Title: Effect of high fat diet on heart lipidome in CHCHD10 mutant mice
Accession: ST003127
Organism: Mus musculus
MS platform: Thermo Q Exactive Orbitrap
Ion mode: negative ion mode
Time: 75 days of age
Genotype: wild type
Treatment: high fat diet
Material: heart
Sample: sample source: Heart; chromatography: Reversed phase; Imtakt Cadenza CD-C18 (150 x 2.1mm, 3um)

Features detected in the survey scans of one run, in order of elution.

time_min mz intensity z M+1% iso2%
20.48 949.5266 5.5e4 - - -
20.48 948.5296 4.5e4 - - -
20.48 820.6243 3.9e4 - - -
20.50 564.5355 3.1e5 1 37 -
20.50 934.6565 8.9e4 1 65 -
20.50 751.6212 7.1e4 1 49 -
20.50 890.7285 5.6e4 1 46 -
20.50 945.5131 4.3e4 - - -
20.50 410.1623 4.1e4 - - -
20.52 724.5204 2.0e5 1 62 -
20.52 689.4023 1.0e5 1 49 67
20.52 979.6360 8.4e4 - - -
20.52 709.4594 8.3e4 - - -
20.52 699.4306 6.0e4 - - -
20.52 737.5698 5.6e4 - - -
20.52 876.7178 4.3e4 - - -
20.52 858.7209 4.3e4 1 65 -
20.52 851.5183 4.2e4 - - -
20.52 725.3796 4.1e4 - - -
20.52 904.7450 3.8e4 - - -
20.54 820.5870 3.8e5 1 41 -
20.54 595.5435 7.8e4 - - -
20.56 235.9262 7.4e4 - - -
20.56 780.3543 5.2e4 - - -
20.56 784.5863 4.7e4 1 63 -
20.56 778.3584 4.4e4 - - -
20.56 844.5917 3.6e4 - - -
20.58 712.5664 1.8e5 1 45 -
20.58 870.6563 1.1e5 1 52 -
20.58 1016.7271 9.0e4 1 69 -
20.58 984.5516 5.2e4 - - -
20.58 407.1876 3.9e4 - - -
20.58 852.6522 3.8e4 - - -
20.60 848.5780 4.1e5 1 48 -
20.60 762.6043 3.1e5 1 49 15
20.60 889.5701 1.9e5 1 49 20
20.60 662.5741 1.7e5 1 43 -
20.60 916.5628 1.6e5 - - -
20.60 933.5583 7.0e4 - - -
20.60 790.5764 6.2e4 1 53 -
20.60 957.5558 5.3e4 - - -
20.60 393.1722 4.7e4 - - -
20.60 659.5586 4.4e4 - - -
20.60 1008.5540 4.1e4 - - -
20.60 827.5644 3.6e4 - - -
20.62 797.5910 2.0e5 1 26 -
20.62 873.5832 1.8e5 - - -
20.62 679.5643 1.7e5 1 36 -
20.62 940.5637 1.2e5 1 58 -
20.62 862.5527 8.1e4 - - -
20.62 715.4176 5.8e4 - - -
20.62 652.5463 5.3e4 - - -
20.64 758.5718 2.4e5 1 50 -
20.64 822.6038 2.1e5 1 53 -
20.64 590.5502 1.9e5 1 49 -
20.64 788.6175 1.0e5 1 44 -
20.64 996.6171 9.4e4 - - -
20.64 735.4753 7.3e4 - - -
20.64 867.5876 7.1e4 - - -
20.66 990.7111 2.7e5 1 58 17
20.66 845.6489 8.3e4 - - -
20.66 1013.6050 4.1e4 - - -
20.66 1007.7011 3.9e4 - - -
20.68 877.6299 3.5e5 1 51 17
20.68 770.5331 2.0e5 1 38 -
20.68 813.5392 1.3e5 1 47 -
20.68 945.6169 8.8e4 1 76 -
20.68 692.3413 6.9e4 - - -
20.68 777.6380 6.3e4 - - -
20.68 1370.1300 5.3e4 1 64 49
20.70 928.6277 4.6e5 1 58 20
20.70 688.5890 2.1e5 1 47 15
20.70 841.5724 2.1e5 1 47 -
20.70 774.5819 1.6e5 1 49 -
20.70 705.5801 1.5e5 1 49 -
20.70 1010.6414 1.3e5 1 57 -
20.70 695.5472 1.1e5 1 49 -
20.70 787.5228 8.7e4 1 60 -
20.70 826.5624 8.3e4 - - -
20.70 790.5976 7.2e4 1 49 -
20.70 997.6188 6.9e4 - - -
20.70 889.6696 6.3e4 1 73 -
20.70 678.5618 5.2e4 - - -
20.70 838.5196 5.1e4 - - -
20.70 918.5917 5.0e4 1 89 -
20.70 944.6013 4.8e4 - - -
20.70 762.5087 4.6e4 - - -
20.70 965.6611 4.6e4 - - -
20.70 965.5090 4.1e4 - - -
20.72 993.6511 4.6e5 1 56 19
20.72 1383.8738 3.3e5 1 75 41
20.72 1591.2528 3.2e5 1 94 65
20.72 851.6143 2.1e5 1 43 -
20.72 249.9783 1.8e5 - - -
20.72 1541.2374 1.5e5 - - -
20.72 987.6351 1.3e5 1 56 -
20.72 1061.6415 8.8e4 1 60 -
20.72 885.5501 8.6e4 - - -
20.72 936.6705 8.3e4 1 69 -
20.72 1055.6225 6.8e4 1 50 -
20.72 1558.1545 6.7e4 1 105 77
20.72 1508.1427 6.1e4 1 70 -
20.72 932.6235 6.0e4 - - -
20.72 1595.2165 5.2e4 - - -
20.72 214.6726 4.0e4 - - -
20.72 1451.8595 4.0e4 - - -
20.72 1482.1257 3.8e4 - - -
20.74 942.6528 4.5e5 1 48 18
20.74 796.5484 3.7e5 1 43 -
20.74 902.6109 2.4e5 1 42 -
20.74 872.6842 2.2e5 1 71 -
20.74 941.6367 1.8e5 - - -
20.74 959.6434 9.8e4 - - -
20.74 909.6451 9.1e4 - - -
20.74 1543.2461 8.8e4 - - -
20.74 214.4218 8.0e4 - - -
20.74 1009.6243 7.0e4 - - -
20.74 970.6004 4.7e4 - - -
20.74 872.6219 4.5e4 - - -
20.74 632.9394 4.4e4 - - -
20.74 1044.6104 4.0e4 - - -
20.76 910.6558 1.9e5 - - -
20.76 870.6224 1.8e5 - - -
20.76 998.7551 9.1e4 1 79 -
20.76 819.6624 8.3e4 1 48 -
20.76 1002.5987 8.0e4 1 99 -
20.76 971.6542 7.5e4 1 51 -
20.76 824.5996 6.7e4 - - -
20.76 801.6222 4.9e4 - - -
20.76 648.9543 4.0e4 - - -
20.76 455.0139 3.9e4 - - -
20.78 750.5816 1.6e5 1 45 -
20.78 651.9514 4.1e4 - - -
20.80 1166.9912 4.7e4 - - -
20.80 649.9539 4.3e4 - - -
20.82 846.6685 4.6e5 - - -
20.82 1565.2367 2.3e5 1 120 74
20.82 863.6900 2.0e5 1 61 -
20.82 1515.2218 1.3e5 1 88 64
20.82 814.6412 1.3e5 1 65 -
20.82 233.1547 8.7e4 - - -
20.82 1111.8471 5.2e4 - - -
20.84 844.6084 5.4e5 1 49 -
20.84 855.6609 4.2e5 - - -
20.84 915.6243 3.8e5 - - -
20.84 961.6194 2.9e5 1 49 -
20.84 883.6294 2.7e5 1 57 48
20.84 890.6225 2.1e5 - - -
20.84 972.7406 1.8e5 1 67 -
20.84 207.9179 1.8e5 - - -
20.84 473.2829 1.8e5 - - -
20.84 976.5859 1.7e5 1 98 -
20.84 883.6920 1.7e5 1 45 -
20.84 983.6098 1.6e5 - - -
20.84 912.6711 1.4e5 1 62 -
20.84 870.5640 1.3e5 - - -
20.84 859.6294 1.3e5 - - -
20.84 1018.5948 1.1e5 1 56 -
20.84 1029.6045 9.2e4 1 57 -
20.84 945.6423 8.3e4 1 91 -
20.84 208.1687 7.7e4 - - -
20.84 1097.8283 7.3e4 1 58 -
20.84 974.5960 7.3e4 - - -
20.84 881.6131 7.2e4 - - -
20.84 979.5914 6.9e4 1 70 -
20.84 788.5479 6.5e4 - - -
20.84 1164.7563 6.4e4 - - -
20.84 1186.7399 6.3e4 - - -
20.84 1489.2063 5.3e4 - - -
20.84 676.5579 5.2e4 - - -
20.84 1045.5746 5.2e4 - - -
20.84 1589.2353 4.9e4 - - -
20.84 958.6105 4.9e4 - - -
20.84 1125.8627 4.9e4 - - -
20.84 1481.9654 4.7e4 - - -
20.84 571.4988 4.6e4 - - -
20.84 361.1638 4.2e4 - - -
20.84 776.5954 4.0e4 - - -
20.86 309.1710 6.2e4 - - -
20.86 1040.7277 4.8e4 1 92 -
20.86 1044.7069 4.0e4 - - -
20.87 831.5553 1.0e5 - - -
20.87 709.5615 5.1e4 1 70 -
20.87 1051.5970 4.5e4 - - -
20.87 1097.5926 4.4e4 - - -
20.89 889.6191 2.9e5 - - -
20.89 891.6222 1.2e5 1 58 -
20.89 1163.7510 9.2e4 - - -
20.89 724.5816 3.7e4 - - -
20.91 807.6114 4.4e5 1 27 -
20.91 1542.2416 1.5e5 - - -
20.91 1035.6243 1.3e5 1 67 -
20.91 816.5915 1.2e5 - - -
20.91 906.6097 1.1e5 - - -
20.91 792.5931 1.0e5 1 49 -
20.91 957.6058 9.9e4 - - -
20.91 798.5641 9.1e4 1 38 -
20.91 894.6224 8.0e4 1 74 -
20.91 1479.9552 5.8e4 - - -
20.91 858.6140 5.7e4 - - -
